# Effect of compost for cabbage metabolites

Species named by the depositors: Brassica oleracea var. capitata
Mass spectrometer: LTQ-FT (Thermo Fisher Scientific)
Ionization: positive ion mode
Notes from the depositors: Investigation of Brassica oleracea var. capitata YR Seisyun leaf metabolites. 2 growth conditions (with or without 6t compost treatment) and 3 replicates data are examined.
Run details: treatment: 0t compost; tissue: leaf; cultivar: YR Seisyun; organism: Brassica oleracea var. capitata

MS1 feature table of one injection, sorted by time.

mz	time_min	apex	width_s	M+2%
470.357	23.39	2.7e4	38	-
391.042	23.39	2.3e4	12	-
811.440	23.43	8.7e3	27	-
559.866	23.47	9.4e3	12	-
188.017	23.51	1.7e4	16	-
531.162	23.54	8.4e3	12	-
492.207	23.60	3.8e4	7	-
198.185	23.60	1.3e4	62	-
559.363	23.60	9.6e3	42	-
742.220	23.63	3.5e4	10	-
551.351	23.63	2.4e4	70	-
391.284	23.63	1.3e4	33	-
189.018	23.63	1.2e4	42	-
541.281	23.66	1.8e4	21	-
405.209	23.66	8.1e3	38	-
142.097	23.71	1.2e4	16	-
117.590	23.74	8.8e3	16	-
610.273	23.77	1.6e4	18	-
727.363	23.77	1.2e4	18	-
1146.753	23.83	2.1e4	109	-
223.527	23.86	8.2e3	12	-
1123.596	23.94	1.1e4	18	-
117.590	23.94	1.1e4	22	-
188.016	23.97	1.8e4	26	-
239.211	23.97	8.1e3	23	-
188.021	24.03	9.6e3	43	-
611.264	24.03	8.6e3	12	-
531.170	24.06	4.9e4	10	-
772.266	24.06	4.3e4	10	-
772.249	24.06	1.1e4	7	-
224.185	24.09	1.6e4	26	-
1147.756	24.09	1.5e4	75	-
188.016	24.12	1.7e4	28	-
1495.761	24.17	1.7e4	90	-
457.193	24.20	1.2e4	7	-
199.029	24.20	1.2e4	28	-
495.114	24.23	2.0e4	34	-
1144.386	24.26	3.2e4	10	-
381.035	24.26	2.5e4	22	-
610.274	24.26	2.0e4	19	-
903.270	24.26	1.1e4	10	-
308.000	24.32	1.5e4	48	-
198.185	24.35	9.5e3	24	-
142.097	24.40	1.3e4	26	-
376.042	24.44	4.2e4	106	-
249.206	24.44	1.9e4	12	-
612.289	24.44	9.8e3	54	-
1123.596	24.44	9.0e3	24	-
540.604	24.44	8.1e3	38	-
381.035	24.47	3.0e4	12	-
294.263	24.47	1.1e4	32	-
540.593	24.50	8.1e3	68	-
810.373	24.53	4.9e4	1542	-
266.232	24.53	4.8e4	79	-
457.290	24.53	3.9e4	11	-
188.019	24.53	1.8e4	56	-
189.015	24.53	1.4e4	56	-
379.029	24.53	1.2e4	74	-
539.629	24.53	1.2e4	9	-
117.590	24.53	8.7e3	44	-
610.305	24.53	8.0e3	24	-
1104.704	24.56	9.9e3	12	-
143.118	24.56	9.6e3	35	-
249.206	24.59	1.8e4	10	-
382.029	24.64	2.1e4	49	-
117.590	24.64	1.0e4	24	-
459.222	24.67	3.4e4	8	-
249.206	24.70	1.6e4	9	-
811.903	24.70	1.1e4	16	-
224.185	24.73	1.9e4	56	-
812.420	24.73	1.5e4	23	-
142.097	24.73	1.2e4	14	-
391.284	24.73	8.7e3	22	-
378.039	24.76	4.7e4	85	-
551.351	24.79	2.2e4	72	-
607.264	24.82	1.9e4	19	-
1132.738	24.82	9.3e3	26	-
1102.621	24.82	8.8e3	17	-
199.029	24.87	1.1e4	22	-
309.997	24.90	1.4e4	140	-
609.235	24.90	8.2e3	96	-
811.439	24.93	9.1e3	26	-
526.142	24.96	2.6e4	7	-
198.185	24.96	1.1e4	41	-
608.136	24.99	1.6e4	10	-
540.593	25.02	1.1e4	46	-
188.016	25.05	1.8e4	56	-
117.590	25.05	9.8e3	14	-
834.909	25.10	8.5e3	12	-
380.037	25.13	1.5e4	23	-
607.265	25.13	1.4e4	8	-
223.529	25.13	9.1e3	18	-
610.306	25.13	8.2e3	10	-
143.117	25.16	1.0e4	18	-
304.646	25.16	8.7e3	19	-
368.605	25.19	3.7e4	9	-
738.250	25.19	3.1e4	9	-
368.615	25.19	2.9e4	9	-
368.609	25.19	2.5e4	9	-
978.354	25.19	2.0e4	9	-
528.624	25.19	1.4e4	9	-
142.097	25.19	1.0e4	46	-
379.044	25.19	9.3e3	37	-
978.263	25.22	3.9e4	12	-
381.035	25.22	3.0e4	25	-
304.646	25.22	9.8e3	65	-
382.029	25.26	2.1e4	35	-
495.114	25.26	1.7e4	16	-
470.357	25.29	3.1e4	204	-
223.526	25.29	1.1e4	19	-
223.532	25.29	1.1e4	34	-
267.236	25.29	9.8e3	60	-
239.212	25.29	9.7e3	58	-
812.421	25.37	1.3e4	14	-
381.035	25.40	2.8e4	24	-
811.903	25.40	1.2e4	34	-
635.271	25.40	1.1e4	7	-
559.863	25.40	9.3e3	21	-
224.185	25.43	1.5e4	16	-
405.201	25.46	8.9e3	44	-
495.114	25.49	1.6e4	26	-
353.610	25.52	1.7e4	7	-
948.257	25.57	2.1e4	9	-
189.017	25.57	1.3e4	43	-
610.274	25.60	2.6e4	128	-
188.016	25.60	1.9e4	127	-
309.997	25.60	1.4e4	25	-
195.087	25.60	8.2e3	14	-
459.306	25.64	3.1e4	8	-
308.000	25.67	2.1e4	16	-
382.029	25.67	2.0e4	28	-
1102.623	25.70	9.5e3	60	-
1132.737	25.70	9.4e3	12	-
978.322	25.73	2.1e4	19	-
198.185	25.73	1.2e4	28	-
189.019	25.76	9.6e3	28	-
199.029	25.81	1.1e4	42	-
495.113	25.90	1.8e4	19	-
308.000	25.90	1.6e4	44	-
381.035	25.93	2.7e4	16	-
380.040	25.96	1.0e4	33	-
143.118	25.96	9.3e3	14	-
493.117	25.99	1.0e4	14	-
266.232	26.04	4.7e4	80	-
224.185	26.07	1.6e4	26	-
188.020	26.07	1.2e4	103	-
142.097	26.07	9.8e3	24	-
377.038	26.13	2.8e4	411	-
382.029	26.13	2.7e4	40	-
189.017	26.13	1.0e4	28	-
609.234	26.13	7.8e3	73	-
249.206	26.16	1.9e4	33	-
495.113	26.19	1.0e4	10	-
224.185	26.22	1.9e4	18	-
1495.757	26.22	1.6e4	56	-
430.170	26.27	4.0e4	10	-
551.852	26.27	1.2e4	18	-
559.362	26.30	1.0e4	19	-
1118.763	26.30	9.7e3	76	-
266.227	26.30	8.1e3	84	-
381.035	26.33	2.5e4	24	-
843.453	26.33	8.3e3	9	-
380.037	26.36	1.7e4	28	-
142.097	26.36	1.1e4	28	-
834.408	26.36	1.1e4	30	-
1121.730	26.39	1.5e4	69	-
540.593	26.39	9.7e3	49	-
602.310	26.43	4.2e4	8	-
641.270	26.43	1.0e4	16	-
405.459	26.43	8.6e3	22	-
304.645	26.43	8.3e3	11	-
812.419	26.46	1.5e4	75	-
223.530	26.46	1.2e4	45	-
811.919	26.51	3.8e4	244	-
198.185	26.51	1.6e4	44	-
611.263	26.57	8.0e3	24	-
378.039	26.60	4.6e4	97	-
309.997	26.60	1.6e4	45	-
142.097	26.60	1.1e4	28	-
559.363	26.60	1.1e4	32	-
469.353	26.63	4.6e4	8	-
540.604	26.66	1.2e4	59	-
235.173	26.66	8.4e3	112	-
391.284	26.66	7.8e3	17	-
381.035	26.69	3.5e4	23	-
324.207	26.69	8.3e3	78	-
405.209	26.74	9.6e3	84	-
249.206	26.77	1.9e4	40	-
189.020	26.77	8.3e3	40	-
834.909	26.85	1.1e4	40	-
1123.721	26.85	7.9e3	13	-
811.400	26.88	3.0e4	56	-
308.000	26.88	1.9e4	14	-
1495.762	26.88	1.5e4	35	-
541.281	26.91	2.8e4	52	-
382.029	26.91	2.1e4	35	-
189.016	26.91	1.5e4	23	-
610.305	26.91	1.1e4	33	-
1133.739	26.94	1.3e4	19	-
559.363	26.97	9.9e3	21	-
